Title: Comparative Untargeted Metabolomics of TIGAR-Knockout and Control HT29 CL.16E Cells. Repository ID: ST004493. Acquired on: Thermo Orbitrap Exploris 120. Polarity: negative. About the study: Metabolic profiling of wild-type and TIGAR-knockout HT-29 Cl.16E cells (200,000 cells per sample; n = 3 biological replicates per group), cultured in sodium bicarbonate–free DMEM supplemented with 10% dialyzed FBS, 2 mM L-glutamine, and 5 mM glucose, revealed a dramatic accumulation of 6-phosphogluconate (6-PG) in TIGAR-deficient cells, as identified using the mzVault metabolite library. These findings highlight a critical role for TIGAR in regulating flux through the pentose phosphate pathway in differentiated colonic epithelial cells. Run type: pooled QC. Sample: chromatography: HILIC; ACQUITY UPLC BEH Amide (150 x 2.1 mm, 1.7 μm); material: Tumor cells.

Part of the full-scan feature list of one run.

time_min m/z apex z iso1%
6.22 278.8718 2.1e5 1 18
6.22 230.4589 1.1e5 2 25
6.22 267.4384 8.0e4 - -
6.23 291.9449 1.6e5 2 20
6.23 313.9240 1.4e5 - -
6.23 323.0289 9.9e4 - -
6.23 290.9507 8.9e4 2 26
6.23 372.9124 7.4e4 - -
6.23 256.9025 2.5e5 - -
6.23 160.4352 2.3e5 2 11
6.23 241.9113 1.1e5 - -
6.23 274.4636 1.1e5 - -
6.23 301.4512 1.0e5 - -
6.23 301.9496 7.3e4 - -
6.23 298.8797 6.8e4 - -
6.24 245.0792 1.2e5 - -
6.24 261.9755 8.1e4 - -
6.25 160.0378 1.1e5 - -
6.26 306.0400 6.0e5 - -
6.26 257.8696 1.3e5 - -
6.26 383.1190 9.0e4 - -
6.27 307.0244 1.4e5 - -
6.27 359.0466 9.6e4 - -
6.27 355.9339 8.6e4 - -
6.27 273.0299 7.8e4 - -
6.28 372.9599 3.6e5 - -
6.28 184.9856 2.6e5 - -
6.28 309.0398 2.0e5 - -
6.28 313.0444 1.6e5 - -
6.28 248.0348 9.9e4 - -
6.28 191.0311 7.6e4 - -
6.28 352.0451 7.2e4 - -
6.29 394.9296 2.7e5 - -
6.29 349.9084 1.7e5 1 22
6.29 325.0346 1.0e5 - -
6.29 238.8995 9.5e4 - -
6.29 275.0172 7.3e4 - -
6.30 297.8688 1.4e5 - -
6.30 296.9236 1.2e5 - -
6.30 352.9672 9.8e4 - -
